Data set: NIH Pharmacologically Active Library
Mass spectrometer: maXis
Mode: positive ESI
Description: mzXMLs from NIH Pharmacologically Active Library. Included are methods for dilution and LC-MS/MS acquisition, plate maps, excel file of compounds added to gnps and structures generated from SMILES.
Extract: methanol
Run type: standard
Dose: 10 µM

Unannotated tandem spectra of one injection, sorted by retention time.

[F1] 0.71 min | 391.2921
105.0776	45
118.9589	41
120.9819	41
129.9649	31
148.9931	34
149.0245	100
150.0249	35
166.9851	22
203.0619	36
205.0463	12
259.8489	28
315.1528	34
315.9023	18
316.1535	35
329.7440	13
330.1924	48
361.2776	35
389.2520	35

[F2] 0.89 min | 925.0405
175.8361	4
321.9269	7
341.9408	7
433.9548	6
453.9390	5
454.9258	5
545.9559	7
565.9653	14
573.7037	5
657.9614	7
677.9696	10
789.9876	13
790.9813	5
791.0656	5
922.0089	100
922.2889	5
922.9135	5
923.0073	34

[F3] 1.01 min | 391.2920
78.9541	26
102.9545	28
136.9797	29
149.0248	100
152.9892	25
154.9475	34
162.9920	15
244.0458	17
297.1164	19
299.8190	21
313.1280	12
345.1941	28
347.2049	28

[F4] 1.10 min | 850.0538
128.9482	22
161.0540	18
280.7876	25
448.7769	14
471.2024	15
527.4618	30
553.0279	14
638.6968	17
655.9894	16
661.8083	20
676.0012	17
676.9573	18
695.9954	23
700.6342	20
794.5793	18
807.9880	100
808.9497	16
809.0686	16

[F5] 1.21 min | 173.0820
108.0462	98
114.0928	100
138.9524	83
156.9605	66
157.9645	77

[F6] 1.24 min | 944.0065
229.9953	23
301.2127	29
414.2776	24
454.9195	21
509.7629	19
611.9420	20
613.7502	22
657.9529	22
662.5976	15
664.7090	26
677.9825	26
714.3764	20
746.5359	10
790.9475	15
796.9031	15
799.5403	16
845.2187	16
944.0010	100

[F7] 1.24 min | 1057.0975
136.0751	35
226.9448	25
540.7726	20
549.5181	28
705.0817	25
736.8715	31
752.9064	25
797.1053	31
806.1157	25
813.7565	38
868.0528	31
871.9449	25
920.7295	28
943.6378	21
943.9822	100
945.0062	24
945.0812	22
1024.8674	21

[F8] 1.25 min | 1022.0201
148.9736	27
519.4789	38
670.7106	20
702.6317	30
724.7925	26
790.0242	16
867.1324	23
906.6641	16
912.9615	19
922.0042	23
935.1588	12
943.9893	100
944.0517	43
944.4205	11
944.9781	48
966.2027	11
1001.9070	17
1001.9575	22

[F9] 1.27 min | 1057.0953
136.0724	29
502.8307	17
583.6523	24
616.6779	20
621.0051	31
640.7153	16
676.6619	23
677.8998	20
776.9941	32
867.5958	25
880.0094	18
885.0054	38
943.9949	100
944.9872	61
945.2162	23
945.9629	23
946.9793	17
968.4625	20

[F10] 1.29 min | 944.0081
135.0067	37
484.8255	32
544.7225	27
547.8392	33
554.9991	39
613.5672	47
621.7136	32
625.7996	29
631.3282	30
636.1582	29
645.8986	31
687.6968	26
733.6489	42
788.0611	31
789.9787	27
902.2937	37
922.0214	28
943.9998	100

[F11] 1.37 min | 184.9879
97.9715	49
99.9733	52
101.9651	37
116.9734	100
118.9609	39
126.9668	79
128.9615	37
138.9666	47
148.9419	48

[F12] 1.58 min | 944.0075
279.0490	23
311.1129	29
347.4159	10
416.8253	22
465.9458	21
513.7968	14
643.5439	7
703.7501	20
765.7116	36
766.9072	13
781.8608	21
815.4886	21
927.1355	12
927.4446	14
943.9958	100

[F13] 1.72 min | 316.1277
91.0554	69
110.1166	71
114.0971	65
141.0224	64
154.0168	65
155.8231	64
156.0109	84
170.0958	69
177.0731	87
191.0136	56
197.0852	93
216.0218	56
228.8917	64
233.0385	56
245.9583	65
252.8700	62
260.0591	100
286.0677	73

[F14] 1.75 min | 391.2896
118.9848	17
119.0891	15
149.0209	100
150.0223	29
166.0731	23
193.8878	27
196.9930	35
237.1521	35
283.1332	27

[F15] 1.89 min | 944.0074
107.9697	72
226.9508	63
370.8886	65
373.8459	83
470.8348	87
496.0608	52
512.2147	48
582.8734	52
609.7726	57
634.7640	98
666.7732	48
676.6564	52
691.0574	78
703.6501	72
703.7504	72
729.6066	67
836.3658	63
887.6594	100

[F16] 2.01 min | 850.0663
142.9909	24
176.0020	29
359.0297	35
372.9725	28
391.9616	26
432.9305	24
445.7960	23
447.9080	35
549.7881	31
554.8115	24
597.1581	40
675.9811	28
698.0223	25
717.8481	22
766.2730	28
807.9930	100
808.4162	28
808.9747	25

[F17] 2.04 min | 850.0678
221.9919	37
226.9957	30
230.9318	31
277.9563	31
369.9768	24
411.9232	24
431.9582	23
452.9093	24
456.3254	23
471.9798	25
474.7902	27
482.8076	30
517.7654	25
529.8636	34
563.9957	40
581.5957	29
808.0148	100
809.0037	31

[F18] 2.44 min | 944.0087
134.9976	64
326.3950	76
382.9674	66
425.9568	54
440.8309	61
442.4789	100
496.2472	59
573.6987	61
588.7408	34
593.6478	30
623.2141	64
634.2278	76
658.7702	49
664.1910	86
841.9298	64
867.5371	46
922.0286	53
939.9978	34

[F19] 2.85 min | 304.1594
95.0727	13
96.0466	12
97.0514	40
98.0603	23
103.0544	100
104.0610	30
108.0789	22
110.0970	46
120.0835	31
121.0657	33
122.0723	12
125.9150	13
136.9306	12
138.0912	89
139.0957	17
156.1021	61
189.8986	14
215.0693	12

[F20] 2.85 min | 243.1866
95.0794	14
102.0913	100
120.9533	14
123.1172	42
135.9844	18
137.1100	18
138.9878	13
172.9186	6
184.1718	21
191.9391	11
192.0852	7
198.9336	12

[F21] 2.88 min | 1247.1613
135.9450	33
138.0909	59
139.0958	34
326.0534	31
326.1359	30
327.1216	24
328.2746	24
445.7796	25
651.4345	31
876.8943	26
899.7615	30
920.0894	26
943.9830	100
944.9970	48
948.9704	26
950.2277	31
968.4125	26
998.1936	39

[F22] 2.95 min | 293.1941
99.0442	23
102.0869	41
108.0835	17
123.1158	31
124.1170	24
141.0674	8
142.0051	27
145.0517	37
158.9242	21
160.1358	19
160.1534	23
172.9527	16
179.9985	16
181.1324	27
202.1062	100
203.1010	17
216.0511	8
277.1739	21

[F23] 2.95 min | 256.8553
102.0925	100
103.0918	17
110.0916	17
121.1088	22
123.1202	37
128.1039	27
145.0449	36
147.0317	17
169.0980	15
180.9503	13
195.9163	15
198.9191	30
202.0675	13
202.1072	48

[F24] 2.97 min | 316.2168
57.9250	9
91.0498	8
95.0952	9
102.0917	100
115.0378	7
119.0870	9
121.9976	8
123.0793	13
123.1172	9
128.1094	14
133.0621	10
140.0151	9
145.0547	12
147.0487	8
149.0125	9
184.0837	8
205.8564	8
217.8952	7

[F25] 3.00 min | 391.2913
102.0940	37
116.1044	30
123.1192	100
124.1216	39
149.0216	91
159.0724	35
172.9922	34
203.1159	29
228.1189	22
275.0708	22
284.1830	26
288.0409	15
329.1843	33
331.9344	30
334.8343	29
345.2571	34
352.9098	30
389.2327	27

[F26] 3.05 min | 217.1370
91.0552	54
92.0581	29
120.0098	26
123.0918	34
130.0626	21
131.0450	27
132.0677	29
132.0905	31
146.0898	29
148.9373	23
159.0950	32
174.0933	24
174.8873	21
176.9119	24
187.0847	100
199.0209	32
201.1069	22
217.1361	47

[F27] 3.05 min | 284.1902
67.1008	12
99.0423	14
101.0233	18
105.0614	14
123.1154	17
126.0515	14
143.0933	14
144.0665	15
145.0504	100
147.0609	33
156.1067	17
162.0710	13
172.8822	14
184.0911	14
202.1090	89
227.1410	20
250.1276	14
272.1966	14

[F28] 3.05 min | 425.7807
55.9071	22
101.0249	19
102.0920	16
114.9834	20
123.1151	23
143.0983	17
145.0519	18
156.0968	17
184.1310	34
202.1062	100
237.0115	20
245.1478	18
284.6886	29
285.1861	47
297.6852	18
313.2056	25
324.2141	25
385.2729	17

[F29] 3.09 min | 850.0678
155.9800	46
166.1581	31
202.1158	37
203.1187	35
350.2341	45
367.2606	33
503.9787	36
508.9909	34
514.8448	36
563.7273	34
563.9845	34
635.9638	56
645.6876	33
645.7938	30
675.9841	48
788.5769	33
808.0045	100
809.0107	75

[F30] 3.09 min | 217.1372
59.9356	16
91.0561	100
91.0936	17
92.0573	24
107.0499	15
111.0912	16
118.0468	14
119.0885	26
121.0673	16
123.0926	14
147.0803	65
148.0826	19
174.0933	14
185.1051	17
187.0864	78
188.0886	14
201.1040	27
217.1345	35

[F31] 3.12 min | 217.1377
45.9443	7
48.0039	7
52.9530	8
91.0556	92
92.0567	19
107.0515	13
110.9411	7
119.0876	14
123.0948	9
124.1003	9
131.0510	17
132.0796	12
144.0494	7
147.0811	100
148.0824	16
187.0870	58
201.0999	15
217.1361	23

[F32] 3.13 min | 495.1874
185.0170	45
197.0918	40
199.1283	65
200.1343	39
203.0307	44
205.1575	48
210.9940	39
230.8595	48
252.0419	38
268.0489	53
277.0286	40
279.0572	97
280.0592	88
281.0568	73
296.2043	46
297.0641	100
299.0684	45
436.0594	40

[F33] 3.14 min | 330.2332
95.0895	22
115.0368	54
116.1074	100
116.1366	22
123.1160	29
197.0827	24
198.1793	21
227.1430	24
228.9764	19
242.1344	22
250.9089	21
268.9197	17
276.1115	9

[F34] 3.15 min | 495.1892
85.9982	20
116.9983	26
121.0739	28
130.1625	22
141.1006	19
203.0214	23
204.0302	23
234.0183	32
250.0332	26
277.0430	24
279.0560	100
281.0558	33
297.0652	58
298.0573	34
299.0702	38
299.6813	26
392.8495	26
418.0459	21

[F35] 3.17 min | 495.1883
96.0935	32
103.0413	24
103.9565	31
121.9690	26
157.0605	23
182.9963	24
199.9879	26
201.0116	24
203.0250	22
243.0302	24
279.0523	100
280.0570	29
281.0500	36
297.0629	23
299.0613	22
320.8385	23
336.3180	26
352.8647	32

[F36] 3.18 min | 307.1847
91.0574	53
105.0695	27
112.1139	27
116.1074	100
116.1344	30
133.0654	75
145.0546	46
159.0662	65
168.0784	49
180.0817	46
183.0663	28
186.1001	33
202.1034	44
216.1233	31
217.1273	30
220.1238	32
222.1289	41
262.1673	27

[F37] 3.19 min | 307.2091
97.0771	23
99.0462	36
103.0939	24
105.0708	51
116.1076	100
123.1183	73
133.0635	71
145.0507	57
159.0658	54
182.1062	24
183.8939	25
200.1456	26
201.8866	26
202.1066	91
204.0785	23
205.9508	22
229.9139	23
290.1863	24

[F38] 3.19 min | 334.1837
115.0367	16
120.0571	100
120.0780	20
122.0499	17
146.0753	23
147.0874	12
195.0316	6
233.9695	18
238.9365	13
246.1241	20
294.9147	4

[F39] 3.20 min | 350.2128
101.0209	29
114.8425	22
115.0388	29
123.1180	21
126.0581	31
143.0965	100
145.0508	43
156.1042	27
159.0685	41
174.9004	22
176.0979	33
184.1720	38
202.1062	46
204.9267	26
216.1276	60
225.0093	24
237.8978	31
328.9423	28

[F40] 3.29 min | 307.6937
97.0776	35
105.0682	30
112.1160	25
115.0537	17
121.0673	18
133.0391	18
133.0660	100
134.0695	21
145.0499	35
148.8328	19
174.1069	18
176.0287	17
177.0759	23
222.9658	20
271.1364	30
271.1664	20
289.1814	68
290.1885	18

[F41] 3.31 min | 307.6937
97.0759	63
103.0543	18
105.0704	33
120.0570	35
121.0776	18
123.1163	16
133.0656	100
134.0644	30
145.0486	16
174.1068	27
175.1123	12
176.1177	33
196.8565	12
202.1102	11
216.1257	18
228.1340	11
289.1195	11
289.1787	46

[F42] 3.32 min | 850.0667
109.1082	20
237.9839	20
281.9161	17
288.8691	15
323.9871	15
356.8353	17
447.0081	14
458.8722	19
462.0068	20
479.1855	19
514.7094	20
519.7019	15
553.8616	17
594.9729	21
607.9073	17
683.6697	18
695.9852	21
807.9930	100

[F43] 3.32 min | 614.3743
174.0986	20
175.0690	21
202.1328	19
216.1355	23
245.0108	19
271.1502	18
277.1146	21
289.1669	21
315.2248	22
326.8665	25
403.2249	18
421.2418	100
422.2479	22
466.2775	24
513.2774	32
537.7506	18
545.9740	27
599.3745	26

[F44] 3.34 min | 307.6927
51.0358	14
97.0747	49
98.0820	16
103.0567	22
105.0695	41
115.0565	15
121.0717	15
130.0853	13
132.0814	14
133.0655	100
134.0704	25
141.0770	16
174.1019	39
188.1093	15
214.1453	15
271.1661	15
272.1485	26
289.1816	33

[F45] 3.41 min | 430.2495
93.0568	15
99.0440	30
102.0925	34
115.0387	34
123.1163	12
130.9334	12
133.0462	11
156.1118	17
159.0667	41
160.0781	12
212.9878	10
216.1237	100
217.1298	23
226.8882	10
239.1090	11
242.1336	24
317.0958	10
389.1896	11

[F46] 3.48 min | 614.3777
97.0776	21
129.0702	22
188.1076	21
206.1173	22
272.1525	19
273.1569	20
315.2256	23
338.1687	32
364.1955	29
373.2113	21
410.8294	19
421.2386	100
422.2524	24
461.3178	20
465.2836	29
466.2999	22
513.2784	36
523.5560	20

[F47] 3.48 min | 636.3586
154.0396	73
220.1248	78
241.9268	62
258.9033	63
300.1946	63
343.6647	60
346.1462	78
357.1545	62
423.8029	70
432.9145	62
453.1722	78
460.7879	60
469.0876	67
487.2525	70
488.2723	59
573.2601	63
618.3463	100
620.3603	62

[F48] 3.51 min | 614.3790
97.0743	17
98.0825	20
133.0667	19
174.0985	20
175.0721	14
175.1057	16
259.1559	15
277.1982	21
334.0443	14
363.2102	13
364.2108	27
403.2220	31
421.2356	100
422.2454	34
451.1452	14
513.2928	18
514.2880	14
596.3571	17

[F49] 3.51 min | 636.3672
181.0522	17
198.9394	27
283.9345	19
290.9258	22
297.1747	28
366.7418	22
408.7828	18
429.1751	20
442.9940	22
487.2597	30
504.2956	18
534.8741	23
569.2550	18
618.3363	58
619.3510	34
619.5874	18
621.0646	19
636.3583	100

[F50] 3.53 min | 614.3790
110.0958	15
175.0753	13
176.1132	18
216.1478	13
272.1045	12
272.1532	30
277.2005	16
306.1726	16
321.1700	14
324.1596	16
338.1657	12
339.2002	12
421.2346	100
422.2361	46
424.2415	16
465.2882	17
495.2803	19
513.2766	12

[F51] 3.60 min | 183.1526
97.9717	39
98.9851	57
99.8600	22
125.0212	31
126.9715	100
138.0556	32
140.0552	27
151.9791	33
165.0260	37
170.0934	36

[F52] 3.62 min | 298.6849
125.8861	26
138.8331	76
170.9485	59
171.1073	29
183.9803	59
197.1832	51
199.0911	44
202.1073	59
215.0636	63
223.0997	61
229.0788	49
236.8797	70
248.9203	49
250.1087	43
269.1024	64
284.1138	100
285.1141	74
286.1355	69

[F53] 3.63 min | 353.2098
46.0563	30
101.0228	25
105.0735	28
115.0492	37
116.0528	27
121.0760	27
128.0592	37
133.0659	63
158.0897	35
162.9970	33
171.0941	32
174.1063	30
176.1158	49
185.1081	100
202.1099	34
206.9229	11
273.7813	13
286.1588	41

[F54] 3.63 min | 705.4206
53.9029	15
94.9439	13
185.1074	100
186.1135	22
298.9028	12
301.8867	17
339.1818	18
385.1397	13
412.8206	13
421.2500	12
422.2310	13
460.7323	15
496.0387	13
509.7988	13
527.2374	16
618.3344	15
667.1382	14
705.4150	26

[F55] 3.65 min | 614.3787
97.0781	24
133.0675	20
145.0656	12
174.1024	22
176.1197	18
188.1105	9
206.1175	22
214.1370	9
244.1264	9
272.1505	13
324.1505	10
364.2058	19
365.1992	11
403.2330	13
421.2350	100
422.2365	20
423.2424	13
596.3387	10

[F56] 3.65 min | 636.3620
124.0527	47
176.0312	56
250.1807	58
299.1746	37
303.1015	44
347.0636	48
364.1922	39
371.1760	49
374.3731	52
387.0206	56
421.5072	40
488.2764	41
544.3513	40
546.5126	52
564.2604	38
618.3469	100
619.3383	41
631.9938	57

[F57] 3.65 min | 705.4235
79.0460	15
95.9081	13
132.9793	10
185.1065	100
186.1127	11
319.0297	15
334.8192	10
359.2487	10
413.8239	9
422.2349	9
428.9191	9
460.9158	10
477.8220	10
491.2495	9
613.0746	14
636.3584	10
677.9666	11
703.8241	9

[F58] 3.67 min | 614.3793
97.0757	23
123.0959	11
132.0790	10
133.0693	13
192.1037	9
206.1199	16
271.1434	9
272.1506	11
273.1541	25
364.2021	28
403.2318	14
421.2357	100
422.2401	22
423.2341	11
466.3043	13
495.2693	16
558.3055	10
597.3533	11

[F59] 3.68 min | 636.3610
163.9105	40
164.0940	38
241.1875	43
285.1195	45
301.8072	29
311.0675	30
332.8593	29
390.4741	39
408.4247	30
430.8712	56
487.2554	43
488.2547	33
488.2899	56
545.9595	35
582.3547	34
592.4409	37
618.3370	100
619.3242	31

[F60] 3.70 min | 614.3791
97.0771	52
98.0800	11
121.0794	15
174.1018	28
188.1091	14
192.1007	21
206.1175	16
214.1327	12
272.1515	34
277.1915	13
315.2143	13
364.2042	22
403.2226	12
421.2369	100
422.2363	32
423.2406	12
465.2876	13
614.3729	17

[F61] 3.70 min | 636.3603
128.9594	25
211.0891	26
239.1332	30
264.7029	25
313.1944	23
339.2880	25
346.1252	26
368.9708	32
393.2318	26
426.2236	31
477.7525	31
487.2585	66
488.2812	42
560.5225	28
618.3434	100
619.3448	35
620.3254	44
633.8115	26

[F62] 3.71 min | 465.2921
97.0734	27
97.9676	19
106.0673	27
137.0797	23
174.1002	51
175.1030	35
188.0300	27
230.0918	22
265.9867	37
271.1400	20
272.1549	100
273.1461	31
314.8347	20
364.2007	64
365.1805	26
375.9152	24
378.8962	22
386.9933	31

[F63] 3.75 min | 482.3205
97.0558	9
97.0754	17
124.1282	9
174.1027	14
175.1084	10
176.1190	16
272.1464	28
277.2025	14
280.2907	10
289.0617	10
289.1785	100
290.1822	18
364.1842	11
364.2096	16
365.2039	9
414.8735	10
432.8607	10
466.2899	11

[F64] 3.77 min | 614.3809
97.0766	19
133.0649	8
174.1005	7
175.0751	5
188.1071	7
192.1020	9
206.1174	7
272.1516	17
277.2013	5
315.2163	7
364.2023	19
365.2035	6
403.2253	6
421.2362	100
422.2379	28
465.2889	11
513.2846	7
596.3534	6

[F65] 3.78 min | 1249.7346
487.2664	2
618.3402	5
619.3452	3
636.3519	100
637.3540	38
638.3564	12
639.3572	2

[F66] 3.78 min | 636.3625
206.1248	15
266.1230	19
299.1803	20
328.1290	21
335.8617	16
346.1397	33
347.1304	23
347.1564	18
402.0742	15
487.2640	62
488.2664	29
503.2269	17
562.2761	14
564.7430	15
618.3366	100
619.0719	17
619.3429	66
620.3508	15

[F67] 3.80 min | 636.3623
150.9748	31
191.1157	27
211.1558	27
245.7558	29
256.1407	39
262.9574	30
271.8748	27
301.2440	34
304.7708	41
346.1371	47
394.2470	35
426.7747	33
487.2704	59
561.2583	41
618.3416	100
619.3524	55
620.3472	32
622.0860	28

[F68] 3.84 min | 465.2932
97.0757	11
98.0796	12
106.0659	15
123.0909	10
147.0933	13
174.1034	59
175.1098	15
244.1287	19
245.1371	10
246.1475	11
271.1436	20
272.1517	100
273.1569	20
274.1653	10
364.2030	51
365.2057	21
391.1940	8
465.2942	14

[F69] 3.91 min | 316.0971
111.9454	22
136.9144	23
143.0648	23
145.0715	22
152.9497	21
188.1338	19
194.0904	22
209.0930	20
210.0482	32
212.0069	27
221.0407	100
222.0781	23
231.0017	51
232.0112	22
235.0609	52
236.0687	20
260.0638	20
271.0355	35

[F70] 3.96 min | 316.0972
105.0307	27
114.0909	27
128.0277	30
159.0146	27
161.8430	28
179.1238	33
202.0817	32
210.0539	34
217.1174	34
220.2667	27
221.0396	83
231.0009	100
232.9990	45
234.0481	51
235.0596	57
238.0556	29
262.0641	32
290.1998	43

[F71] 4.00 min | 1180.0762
137.0612	15
142.0359	15
177.8395	13
179.0119	13
184.8992	12
259.0584	100
259.1410	18
260.0628	22
275.1432	13
424.9141	13
580.1284	13
723.0791	13
806.3250	12
829.6569	16
860.3242	13
865.8028	11
943.9866	32
945.0214	19

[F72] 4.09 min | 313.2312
101.9532	16
185.1350	17
195.0300	17
198.1290	25
203.0817	33
210.0535	27
221.0422	79
224.1443	18
231.0037	100
234.0493	45
235.0579	88
236.0640	29
237.0727	16
238.0513	28
245.0186	24
268.2150	22
271.0383	21
271.2877	19

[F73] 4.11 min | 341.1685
98.0957	10
112.1133	100
113.1159	10
129.1377	12
149.0631	4
154.9906	6
170.0174	2
182.9841	25
184.9805	5
198.0071	30
199.0126	3
200.0038	14
200.9939	3
213.0318	82
214.0362	13
215.0281	23
216.0184	11
218.0208	4

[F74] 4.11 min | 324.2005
52.9327	20
63.0506	15
72.0573	14
95.0681	17
112.1130	55
130.1263	16
145.8854	15
151.0579	21
152.0656	24
152.1008	18
165.0714	34
166.0763	31
167.0871	100
168.0928	53
185.0915	16
208.1157	13
221.1064	14
324.1969	14
